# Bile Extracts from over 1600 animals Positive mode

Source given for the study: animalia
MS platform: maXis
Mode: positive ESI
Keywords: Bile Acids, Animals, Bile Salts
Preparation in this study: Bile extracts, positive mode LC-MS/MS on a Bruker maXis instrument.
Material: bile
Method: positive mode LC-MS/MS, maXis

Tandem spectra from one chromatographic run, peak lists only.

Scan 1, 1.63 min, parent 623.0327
623.0301	999
540.0046	950
558.0175	351
477.9883	332
475.9944	232
393.9695	229
455.9877	213
415.9731	134
413.9772	129
541.0074	127

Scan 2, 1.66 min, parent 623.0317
540.0056	999
623.0322	984
477.9911	384
558.0148	347
475.9958	236
393.9672	232
455.9861	213
415.9718	156
413.9744	153
351.9610	116

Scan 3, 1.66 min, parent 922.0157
922.0120	999
790.0076	42
644.0065	30
312.9911	28
302.2210	25

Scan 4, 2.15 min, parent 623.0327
540.0060	999
623.0322	976
477.9895	431
558.0181	331
475.9934	246
455.9843	221
393.9729	188
413.9764	133
415.9723	133
541.0104	115

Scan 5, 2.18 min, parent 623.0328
540.0054	999
623.0320	979
477.9884	394
558.0177	311
393.9704	253
475.9958	202
455.9870	191
415.9746	131
413.9728	130
331.9525	112

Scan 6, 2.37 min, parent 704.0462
644.0110	999
645.0007	152
622.0065	95
685.9055	60
227.0393	53
602.0288	52

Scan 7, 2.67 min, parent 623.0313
540.0079	999
623.0316	982
477.9905	397
558.0146	368
475.9921	232
393.9703	232
455.9881	225
413.9786	166
415.9718	155
331.9529	129

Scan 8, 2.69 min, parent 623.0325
540.0067	999
623.0311	919
477.9888	383
558.0190	377
475.9892	216
455.9895	196
393.9716	185
415.9735	156
541.0103	154
413.9787	151

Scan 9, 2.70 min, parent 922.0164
922.0227	999
301.0679	454
302.0827	37
226.0268	32
466.9848	31
581.1790	30
643.9523	29
506.8281	27

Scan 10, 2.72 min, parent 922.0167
922.0078	999
301.0726	245
302.0848	54
303.0659	40
226.0026	35
722.0393	35
247.9271	32
624.5912	31
677.9760	31

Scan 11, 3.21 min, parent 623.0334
540.0058	999
623.0328	965
477.9897	424
558.0174	375
393.9692	251
475.9936	229
455.9886	216
415.9691	167
413.9750	136
541.0101	113

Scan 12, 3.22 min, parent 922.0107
922.0189	999
301.1517	42
579.1862	41
622.0322	40
200.0924	37
265.1747	34
362.2119	33
408.0516	33
372.0351	32

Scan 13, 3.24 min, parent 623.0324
540.0061	999
623.0339	968
477.9878	400
558.0183	346
393.9680	253
475.9909	239
455.9869	195
413.9737	150
331.9509	148
415.9769	139

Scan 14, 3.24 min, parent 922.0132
922.0090	999
523.1884	51
515.1381	44
790.0237	43
422.1490	42
605.0358	39
225.1010	38
175.0406	37
595.1887	35
679.5940	34

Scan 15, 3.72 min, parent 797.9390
478.2599	999
460.2499	591
514.2816	459
496.2716	398
479.2641	283
532.2921	280
335.2349	215
461.2531	168
515.2862	139
497.2746	128

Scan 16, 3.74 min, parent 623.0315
623.0315	999
540.0064	917
477.9886	365
558.0173	293
475.9919	207
455.9864	192
393.9700	189
415.9708	131
413.9761	126
541.0101	111

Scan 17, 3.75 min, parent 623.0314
540.0063	999
623.0316	884
477.9885	435
558.0156	341
393.9703	245
475.9952	233
455.9876	210
413.9747	165
415.9723	147
541.0084	121

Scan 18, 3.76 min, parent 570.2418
570.2419	999
552.2239	239
391.2353	96
392.2463	67
553.2292	61
567.2441	54
568.2980	52
534.2214	46
568.2034	37
393.2584	34

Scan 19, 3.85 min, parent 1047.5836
462.2677	999
478.2602	581
480.2747	375
463.2683	308
496.2702	303
460.2470	274
516.2973	243
498.2839	224
514.2873	217
337.2508	163

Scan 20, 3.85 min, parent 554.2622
536.2424	999
148.0034	973
429.2629	702
411.2506	449
393.2452	274
430.2569	264
537.2410	235
500.2411	224
518.2441	207
412.2627	176

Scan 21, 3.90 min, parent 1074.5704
478.2605	999
496.2723	756
460.2495	721
514.2820	585
479.2640	288
497.2754	230
461.2532	213
335.2341	189
515.2900	184
532.2955	161

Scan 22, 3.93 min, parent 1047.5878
478.2605	999
496.2713	366
480.2733	306
479.2637	286
514.2816	239
498.2831	116
532.2931	116
497.2747	109
460.2502	82
481.2781	79

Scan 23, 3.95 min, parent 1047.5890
478.2600	999
480.2754	728
538.2802	381
479.2629	291
496.2713	290
498.2865	259
462.2646	241
481.2773	236
514.2833	196
539.2859	181

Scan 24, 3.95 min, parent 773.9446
480.2760	999
498.2863	349
462.2655	330
481.2792	292
516.2963	138
499.2901	108
463.2697	103
482.2796	96
126.0204	91
355.2612	81

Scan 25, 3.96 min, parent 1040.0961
538.2803	999
480.2761	823
498.2871	597
516.2966	487
539.2826	296
481.2790	246
499.2908	194
462.2657	178
1031.5995	149
517.3013	139

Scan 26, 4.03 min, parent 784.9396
538.2786	999
480.2751	870
498.2859	293
539.2800	273
462.2660	261
481.2792	257
520.2697	157
516.2949	127
540.2822	103
499.2887	96

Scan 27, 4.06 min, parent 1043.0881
538.2795	999
480.2771	556
498.2872	468
516.2956	381
539.2836	317
481.2774	185
499.2878	159
1031.5895	136
462.2686	127
517.3043	118

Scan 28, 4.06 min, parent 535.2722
148.0029	999
462.2654	673
520.2703	529
480.2753	371
126.0203	303
337.2501	297
502.2603	283
518.2216	281
355.2632	263
484.2508	205

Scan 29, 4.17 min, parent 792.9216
462.2660	999
463.2698	303
480.2789	298
538.2828	262
337.2526	197
498.2863	139
500.2162	125
481.2786	106
464.2626	77
539.2833	61

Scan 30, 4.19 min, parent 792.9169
462.2649	999
480.2754	336
463.2682	268
538.2788	215
337.2499	204
500.2161	132
498.2912	125
481.2781	105
464.2682	86
554.2454	83

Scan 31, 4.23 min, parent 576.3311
462.2653	999
337.2495	554
463.2738	212
338.2526	167
126.0201	166
227.1433	156
199.1482	149
319.2404	136
209.1341	128
208.0608	113

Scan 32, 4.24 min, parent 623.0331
540.0051	999
623.0312	985
477.9887	392
558.0163	335
393.9688	249
475.9950	238
455.9872	228
413.9761	163
415.9718	149
541.0100	124

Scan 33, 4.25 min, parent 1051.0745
538.2802	999
462.2659	556
480.2769	547
498.2896	441
516.2992	277
539.2797	267
1031.5907	175
463.2745	172
481.2809	159
499.2911	111

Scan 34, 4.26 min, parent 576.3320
462.2650	999
337.2475	532
463.2680	400
319.2365	204
227.1400	189
338.2527	177
126.0212	128
227.1807	125
209.1333	123
480.2752	122

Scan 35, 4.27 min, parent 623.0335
623.0317	999
540.0051	987
477.9890	398
558.0152	365
475.9938	238
393.9704	231
455.9875	197
413.9776	159
415.9720	136
541.0090	127

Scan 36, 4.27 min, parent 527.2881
462.2668	999
315.2302	913
297.2195	676
337.2536	460
484.2494	396
148.0013	349
502.2598	345
520.2689	340
463.2682	338
413.2677	260

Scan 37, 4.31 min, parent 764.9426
462.2660	999
480.2752	400
463.2701	282
498.2888	170
337.2487	155
481.2818	144
499.2932	86
464.2721	83
338.2542	79
516.2881	70

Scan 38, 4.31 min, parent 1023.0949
498.2878	999
462.2668	988
480.2735	785
516.2947	613
499.2928	275
463.2684	224
481.2805	203
517.3005	186
1013.5812	184
500.2994	125

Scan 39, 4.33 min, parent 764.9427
462.2664	999
480.2757	419
463.2696	302
498.2877	267
337.2523	204
481.2808	123
516.2950	106
499.2882	104
464.2600	65
338.2537	44

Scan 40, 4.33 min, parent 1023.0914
498.2863	999
462.2652	917
480.2813	666
516.2928	604
463.2680	283
499.2799	233
481.2756	146
481.2408	140
1013.5809	130
464.2721	122

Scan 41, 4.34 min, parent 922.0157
922.0117	999
463.2695	108
462.2574	105
498.2779	81
480.2666	71
337.2449	61
462.1950	53
126.0191	52
538.2811	51
554.2546	47

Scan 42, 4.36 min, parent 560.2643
560.2643	999
337.2511	67
319.2453	61
558.2366	61
506.2278	60
524.2435	60
242.0079	44
554.2457	44
525.2414	40
557.2479	39

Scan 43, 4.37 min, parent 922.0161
922.0151	999
462.2672	299
480.2570	86
148.0036	75
481.2682	64
189.0782	61
498.2894	60
520.2785	58
338.1603	52
561.2792	52

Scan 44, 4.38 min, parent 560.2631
560.2634	999
337.2467	104
554.2548	62
558.2415	49
524.2499	44
557.2491	31
506.2262	30
126.0222	29
554.1914	29
504.2208	27

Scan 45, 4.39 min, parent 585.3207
355.2620	999
373.2668	361
356.2642	350
337.2558	213
159.1142	180
319.2378	120
213.1555	117
161.1379	115
147.1172	88
355.1842	85

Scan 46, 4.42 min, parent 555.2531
555.2517	999
536.2347	471
491.3380	173
148.0029	169
537.2393	157
415.3240	147
518.2208	133
413.2644	117
500.2160	117
519.2383	108

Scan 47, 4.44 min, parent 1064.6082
462.2654	999
480.2788	568
498.2888	568
463.2672	237
481.2804	232
516.2914	226
499.2874	153
337.2475	151
415.3130	99
984.6508	70

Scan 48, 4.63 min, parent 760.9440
464.2818	999
522.2854	612
465.2851	296
486.2632	273
504.2753	223
523.2861	165
482.2917	116
466.2808	103
487.2669	85
505.2743	67

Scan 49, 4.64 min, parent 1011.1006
464.2802	999
522.2845	948
482.2914	435
465.2834	291
523.2881	288
500.3049	189
483.2940	136
999.6068	98
466.2813	96
504.2767	88

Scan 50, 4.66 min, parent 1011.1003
464.2813	999
522.2851	958
482.2921	404
465.2849	346
523.2879	256
500.3018	165
483.2968	115
466.2864	109
504.2806	106
462.2668	96

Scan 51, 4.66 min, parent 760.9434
464.2808	999
522.2844	547
465.2841	337
504.2724	245
486.2637	222
523.2881	176
482.2935	102
466.2839	90
487.2679	64
505.2780	63

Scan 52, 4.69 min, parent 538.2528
538.2501	999
520.2333	201
521.2422	104
502.2285	97
148.0039	84
461.3280	28
484.2494	22
413.2588	21
503.2390	19
522.2263	18

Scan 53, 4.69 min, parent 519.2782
486.2635	999
148.0031	551
464.2820	459
504.2748	210
502.2313	208
465.2836	131
339.2668	104
201.1628	100
462.2670	87
337.2520	83

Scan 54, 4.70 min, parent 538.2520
538.2517	999
520.2373	298
148.0042	120
502.2329	89
521.2370	62
520.1575	39
503.2283	38
522.2379	28
484.2476	23
518.2132	21

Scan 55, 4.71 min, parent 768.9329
464.2825	999
522.2833	583
465.2863	357
504.2763	250
523.2893	215
486.2617	198
339.2607	82
538.2769	79
482.2799	76
201.1636	69

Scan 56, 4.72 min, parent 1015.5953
464.2819	999
462.2700	387
465.2854	369
480.2754	244
522.2846	221
482.2877	179
463.2705	140
498.2890	125
466.2849	81
523.2949	81

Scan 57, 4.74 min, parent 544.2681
544.2658	999
461.3205	203
462.3234	82
526.2631	60
443.3087	39
518.2051	32
524.2568	32
463.3288	32
444.3060	25
461.2340	24

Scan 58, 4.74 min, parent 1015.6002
464.2802	999
462.2666	336
465.2831	219
480.2736	174
482.2928	161
522.2858	123
463.2715	100
498.2880	94
500.2975	87
466.2843	69

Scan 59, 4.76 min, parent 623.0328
540.0065	999
623.0327	852
477.9893	369
558.0148	305
393.9707	214
475.9947	192
455.9851	189
413.9778	154
415.9728	126
541.0101	125

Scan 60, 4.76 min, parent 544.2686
544.2665	999
461.3190	136
462.3292	126
443.3175	54
526.2527	50
148.0031	41
542.2228	24
538.2515	24
524.2123	21
444.3269	21

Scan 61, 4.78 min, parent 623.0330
623.0320	999
540.0061	943
477.9904	367
558.0184	327
393.9703	249
475.9948	242
455.9880	179
415.9691	149
331.9567	143
413.9755	137

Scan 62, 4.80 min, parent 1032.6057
464.2815	999
465.2847	292
482.2940	215
500.3042	210
466.2841	83
501.3032	71
483.2962	59
417.3322	46
399.3212	36
464.1689	29

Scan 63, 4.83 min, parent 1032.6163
464.2802	999
465.2888	349
482.2906	228
500.3024	165
399.3264	86
417.3328	78
483.2913	77
466.2807	73
501.3108	57
355.2579	56

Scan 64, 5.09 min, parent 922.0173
922.0093	999
462.2495	143
480.2837	110
883.5350	54
475.3403	48
560.2660	47
462.2156	47
317.1399	44
455.2930	43
109.0936	42

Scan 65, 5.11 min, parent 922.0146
922.0097	999
462.2624	179
560.2441	130
463.2627	116
480.2660	102
453.9627	69
790.0102	61
353.2224	54

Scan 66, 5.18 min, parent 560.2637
560.2623	999
337.2027	75
274.2308	65
205.1340	60
145.1064	57
198.1278	56
156.0484	55
454.2484	55
247.1289	54
383.2570	54

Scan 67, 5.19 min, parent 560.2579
560.2598	999
142.9383	96
365.1739	68
201.1676	65
206.1360	61
134.9974	61
185.1119	60
145.0977	51
393.2568	51

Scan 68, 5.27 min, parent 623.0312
540.0056	999
623.0310	817
477.9911	403
558.0129	280
475.9923	234
393.9686	218
455.9874	214
415.9727	143
413.9762	139
331.9512	126

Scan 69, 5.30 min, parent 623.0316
540.0058	999
623.0304	878
477.9893	390
558.0174	346
475.9931	232
393.9700	226
455.9834	218
541.0064	161
415.9720	140
413.9780	124

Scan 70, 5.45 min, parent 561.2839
561.2785	999
142.9379	863
526.2936	122
459.3550	50
391.2871	49
148.0032	43
324.1084	41
121.0696	39
352.1056	39
528.2978	39

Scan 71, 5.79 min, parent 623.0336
540.0026	999
623.0328	863
477.9866	414
558.0183	402
393.9718	266
455.9834	250
475.9897	247
413.9781	143
541.0126	140
331.9557	130

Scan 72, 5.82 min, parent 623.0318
540.0047	999
623.0319	849
477.9884	378
558.0135	293
393.9667	284
475.9933	256
455.9880	229
415.9681	137
413.9758	130
541.0057	127

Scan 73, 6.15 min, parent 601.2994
425.2670	999
426.2613	237
601.2986	139
217.0336	74
599.2987	69
156.0991	64
176.0587	55
272.8714	52

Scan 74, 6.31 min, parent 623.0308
540.0062	999
623.0301	904
477.9884	405
558.0233	300
455.9854	262
393.9688	224
475.9958	183
415.9740	167
331.9530	163
413.9709	136

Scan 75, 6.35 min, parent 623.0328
540.0067	999
623.0338	994
477.9879	333
558.0128	323
393.9709	258
475.9958	206
455.9887	204
413.9765	146
415.9738	141
331.9518	121

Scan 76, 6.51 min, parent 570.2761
465.2306	999
483.2463	824
466.2410	266
484.2395	224
124.9363	144
570.2786	71
234.9893	48
467.2306	41
466.1841	35
146.9864	34

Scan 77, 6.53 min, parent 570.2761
465.2349	999
483.2467	776
466.2419	236
484.2528	217
142.9518	106
483.1751	88
381.3005	74
467.2306	72
124.9345	71
226.9555	60

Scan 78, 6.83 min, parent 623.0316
540.0063	999
623.0323	887
558.0155	309
477.9841	304
475.9940	243
393.9676	242
413.9749	179
455.9847	158
415.9701	146
620.4385	122

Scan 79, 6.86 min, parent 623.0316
540.0051	999
623.0340	971
477.9893	404
558.0181	333
475.9966	317
393.9720	242
455.9898	153
331.9526	144
413.9776	141
415.9682	117

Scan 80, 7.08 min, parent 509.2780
509.2704	999
453.2137	232
184.0755	80

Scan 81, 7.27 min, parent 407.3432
184.0703	999
264.2660	258
265.2673	104
185.0769	83
135.0024	50
125.0024	42
133.0623	28
266.2743	24
98.9803	23
105.0644	23

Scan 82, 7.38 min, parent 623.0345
623.0311	999
540.0065	932
477.9866	398
558.0125	312
393.9732	288
455.9841	235
541.0040	196
413.9720	194
475.9914	171
331.9520	123

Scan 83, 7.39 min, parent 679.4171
679.4142	999
200.9447	169
184.0734	155
157.0286	35
471.0832	34
226.9410	31
152.1085	31

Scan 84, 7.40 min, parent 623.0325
540.0079	999
623.0318	964
477.9886	404
558.0195	380
475.9936	277
455.9868	251
393.9680	225
351.9595	172
413.9753	171
331.9524	168

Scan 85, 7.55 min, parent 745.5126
745.5039	999
184.0703	579
200.9517	174
158.9604	91
270.9684	63
134.9998	54
146.9827	51
270.9943	51
185.0799	46
301.2074	43

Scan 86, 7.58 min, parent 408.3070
184.0720	999
264.2690	577
265.2735	141
124.9946	82
185.0765	51
266.2548	51
186.0720	45
278.2820	40
135.0047	31

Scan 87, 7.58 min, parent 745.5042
184.0727	999
745.5088	394
200.9506	243
226.9466	119
185.0780	104
336.9211	75
186.0801	58
378.2393	57
413.2816	54
151.0754	51

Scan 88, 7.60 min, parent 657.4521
184.0718	999
657.4550	633
377.2429	94
200.9512	72
327.2111	62
124.9950	57
314.0312	38
200.7897	34
249.9147	34

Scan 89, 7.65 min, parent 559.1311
559.1270	999
167.0241	53
357.0668	51

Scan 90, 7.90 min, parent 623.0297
540.0042	999
623.0314	934
477.9786	322
558.0157	320
393.9672	287
475.9925	241
413.9728	164
415.9704	163
455.9783	156
351.9620	139

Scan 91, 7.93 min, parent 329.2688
184.0712	999
264.2682	600
265.2669	104
184.0389	96
327.0752	64
125.0005	61
161.1203	44
251.0477	44
265.2138	42
185.0748	41

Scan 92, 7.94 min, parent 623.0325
540.0076	999
623.0279	866
558.0183	450
477.9910	440
475.9856	204
415.9729	176
331.9509	163
393.9669	159
413.9762	147
455.9720	144

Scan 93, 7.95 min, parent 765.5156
638.4445	999
514.4557	987
184.0707	556
697.5245	476
639.4546	440
515.4564	420
698.5251	232
146.9767	230
516.4644	124
640.4462	121

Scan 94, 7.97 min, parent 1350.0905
184.0740	999
697.5160	265
697.4772	200
675.4970	198
675.5497	162
226.9476	137
698.5297	132
185.0796	116
184.0327	102
676.5532	86

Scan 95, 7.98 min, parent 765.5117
514.4608	999
638.4506	717
184.0730	500
697.5207	392
515.4704	319
639.4559	259
146.9803	183
698.5167	157
698.5577	136
516.4681	121

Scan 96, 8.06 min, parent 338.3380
184.0706	999
264.2646	499
124.9997	159
265.2591	125
256.2642	112
95.0846	69
264.2202	69
185.0777	55
228.2306	53
256.2206	48

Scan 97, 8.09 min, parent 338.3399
184.0728	999
264.2632	619
265.2715	259
256.2605	177
185.0764	134
124.9972	124
265.2202	95
264.2022	92
257.2671	85
256.2168	81

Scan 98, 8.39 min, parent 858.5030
184.0716	999
717.4921	407
164.0072	396
718.5008	255
226.9529	170
200.9528	159
120.9594	156
185.0737	156
487.2167	150
718.4682	137

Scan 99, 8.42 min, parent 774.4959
184.0740	999
591.4402	238
200.9525	169
226.9445	166
146.9831	165
368.8788	121
437.1955	117
591.4014	115
441.3047	108
592.4164	102

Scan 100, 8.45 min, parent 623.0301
540.0024	999
623.0319	879
477.9847	470
558.0156	280
393.9671	245
455.9778	245
475.9980	221
415.9755	167
541.0073	156
351.9589	146

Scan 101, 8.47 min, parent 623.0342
623.0322	999
540.0054	943
477.9865	446
475.9962	334
455.9843	323
393.9619	300
558.0117	261
541.0085	253
331.9520	252
413.9807	244

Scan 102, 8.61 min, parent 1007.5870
939.5930	999
940.6057	592
226.9500	177
941.6205	143
940.4968	110
940.4489	100
336.9295	83
835.6995	76
200.9424	70
941.5240	67

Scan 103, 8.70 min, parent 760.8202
184.0720	999
226.9495	596
216.9230	225
200.9515	163
619.4717	151
621.4849	135
158.9563	126
310.9316	114
623.5072	90
352.8885	90

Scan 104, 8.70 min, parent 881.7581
184.0733	999
200.9460	288
336.9288	270
881.7614	220
226.9513	180
404.8940	115
185.0803	113
472.9034	105
270.9616	91
216.9251	79

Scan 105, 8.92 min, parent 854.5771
184.0721	999
226.9487	346
582.8767	137
446.9030	127
158.9614	125
378.9242	110
216.9217	96
362.9311	95
650.8736	95
514.8790	89

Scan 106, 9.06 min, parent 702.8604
226.9476	999
158.9606	318
200.9575	115
184.0702	107
226.8926	88
362.9190	75
359.8880	69
362.8545	59
294.8412	52
294.9169	51

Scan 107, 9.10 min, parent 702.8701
226.9512	999
158.9620	309
362.9327	158
200.9510	149
184.0652	129
294.9447	112
430.9105	84
294.8611	72
228.9568	68
294.8480	63

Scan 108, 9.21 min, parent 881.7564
881.7615	999
184.0726	286
577.5002	176
599.4758	141
600.4993	138
200.9510	129
597.4902	78
579.5359	75
336.9303	65
134.9996	61

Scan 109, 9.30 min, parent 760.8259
226.9510	999
216.9220	430
158.9634	228
623.4971	213
200.9527	142
362.9161	101
352.8943	91
218.9164	88
184.0669	76
217.9044	75

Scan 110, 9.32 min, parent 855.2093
855.2046	999
226.9533	164
184.0707	110
310.9257	90
378.8696	58
174.9473	54
362.9104	54
244.9864	53
242.9398	50
320.8644	48

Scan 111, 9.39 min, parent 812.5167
184.0720	999
336.9243	415
200.9500	388
812.5141	340
270.9753	265
226.9492	186
671.5000	162
472.8945	135
808.4809	135
809.4883	122

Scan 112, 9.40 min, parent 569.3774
158.9619	999
226.9485	921
569.3694	272
284.2984	158
200.9575	100
283.2622	100
311.2986	87
294.9385	73
457.2338	66
319.1344	63

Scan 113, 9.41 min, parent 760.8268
226.9505	999
216.9212	351
158.9653	208
218.9190	200
623.5097	164
352.8971	97
200.9461	89
623.4445	84
135.0001	83
362.9360	82

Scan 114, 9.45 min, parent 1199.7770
1199.7795	999
226.9544	205
1197.7477	198
362.9208	93
488.8738	45
218.9179	44
608.8295	43
394.8651	41
420.8941	40
933.7958	40

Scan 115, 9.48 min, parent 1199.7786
1199.7786	999
1197.7739	63
226.9496	57
1197.7374	53
270.9797	30
216.9240	23
294.9483	21
430.8530	18
731.4138	18
362.8667	17

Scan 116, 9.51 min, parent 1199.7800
1199.7769	999
226.9492	162
1197.7662	160
158.9607	109
420.8727	73
420.9040	71
200.9563	66
430.9108	63
588.8177	45
362.9353	43

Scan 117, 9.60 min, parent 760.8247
226.9464	999
216.9193	635
158.9617	215
352.8999	178
200.9472	169
226.9099	165
218.9178	130
354.8901	95
420.8728	86
174.9462	85

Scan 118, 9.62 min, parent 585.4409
585.4485	999
200.9505	171
529.3821	102
216.9123	98
226.9517	95
244.9684	85
158.9587	53
176.0601	53
333.1568	45
119.9731	43
